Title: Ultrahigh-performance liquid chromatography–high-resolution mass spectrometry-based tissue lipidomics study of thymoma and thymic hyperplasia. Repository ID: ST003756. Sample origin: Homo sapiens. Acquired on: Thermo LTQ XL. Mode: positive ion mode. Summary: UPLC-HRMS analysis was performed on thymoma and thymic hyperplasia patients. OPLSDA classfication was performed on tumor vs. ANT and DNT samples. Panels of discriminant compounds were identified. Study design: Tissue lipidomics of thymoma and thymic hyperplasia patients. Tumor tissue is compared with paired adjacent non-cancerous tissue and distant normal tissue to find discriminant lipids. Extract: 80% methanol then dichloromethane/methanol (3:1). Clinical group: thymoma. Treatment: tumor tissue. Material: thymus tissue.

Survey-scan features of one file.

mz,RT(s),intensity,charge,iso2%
787.628,607,1.3e4,-,-
787.643,607,1.2e4,-,-
752.525,608,6.9e4,-,-
790.582,608,1.3e4,-,-
629.515,608,1.0e4,1,-
686.572,609,5.8e4,1,-
862.630,609,1.8e4,1,-
429.344,609,1.5e4,-,-
752.460,610,3.0e4,1,-
752.479,610,2.4e4,-,-
753.671,610,1.3e4,-,-
869.530,610,1.0e4,-,-
752.681,611,2.0e4,1,-
752.429,611,1.7e4,-,-
752.698,611,1.5e4,1,-
773.576,611,1.4e4,-,-
735.544,611,1.2e4,-,-
770.547,611,1.2e4,-,-
752.383,611,1.2e4,-,-
752.629,612,4.8e4,1,-
753.518,612,2.6e4,-,-
838.595,612,1.8e4,1,-
752.415,612,1.2e4,3,-
752.842,612,1.1e4,-,-
629.530,612,1.1e4,-,-
865.649,613,2.3e4,-,-
752.730,613,1.4e4,-,-
753.488,613,1.3e4,-,-
752.377,613,1.2e4,3,-
200.168,613,2.4e4,-,-
775.543,613,2.1e4,-,-
273.494,613,1.5e4,-,-
752.332,613,1.1e4,3,-
786.575,614,2.3e4,-,-
734.546,614,2.1e4,-,-
836.509,614,1.3e4,1,-
790.515,614,1.0e4,-,-
198.300,615,3.2e4,-,-
167.126,615,2.9e4,-,-
188.142,615,2.8e4,-,-
167.238,615,2.7e4,-,-
768.571,615,2.2e4,-,-
838.674,615,1.9e4,-,-
188.393,615,1.3e4,-,-
753.471,615,1.3e4,-,-
753.588,616,9.4e4,1,-
753.533,616,6.9e4,-,-
774.540,616,5.1e4,-,-
752.498,616,4.5e4,1,-
838.662,616,2.8e4,-,-
787.569,616,1.2e4,-,-
761.558,616,1.0e4,-,-
752.599,617,8.5e4,-,-
752.437,617,2.0e4,1,-
702.577,617,1.7e4,-,-
752.714,617,1.5e4,-,-
752.362,617,1.2e4,3,-
760.623,617,1.1e4,-,-
200.168,618,2.5e4,-,-
790.580,620,1.3e4,-,-
752.457,620,1.2e4,-,-
747.632,620,1.1e4,-,-
732.555,621,5.9e4,1,-
356.316,621,1.1e4,-,-
429.368,622,1.6e4,-,-
779.599,622,1.5e4,-,-
662.561,622,1.4e4,-,-
735.547,622,1.1e4,-,-
799.626,622,1.1e4,-,-
868.525,622,1.5e4,-,-
338.333,622,1.2e4,-,-
228.196,623,2.8e4,-,-
731.569,623,1.2e4,-,-
638.573,624,4.5e4,1,13
746.569,624,1.7e4,-,-
610.563,624,1.5e4,-,-
814.558,625,4.1e4,-,-
384.338,625,1.8e4,-,-
753.519,625,1.3e4,-,-
812.542,626,2.2e4,-,-
412.378,626,1.6e4,-,-
822.598,626,1.0e4,1,-
382.331,627,2.3e4,-,-
665.510,627,1.6e4,1,-
639.495,627,1.6e4,-,-
760.548,627,1.3e4,-,-
752.485,627,1.3e4,1,-
796.594,627,1.2e4,-,-
800.666,627,1.1e4,-,-
641.511,628,7.4e4,1,-
804.589,628,4.7e4,1,15
392.287,628,2.8e4,-,-
538.519,628,1.8e4,-,-
763.530,628,1.1e4,-,-
752.591,629,4.7e4,-,-
384.359,629,1.7e4,-,-
760.558,629,1.5e4,1,-
813.641,629,1.3e4,-,-
767.686,629,1.2e4,-,-
330.337,629,1.0e4,-,-
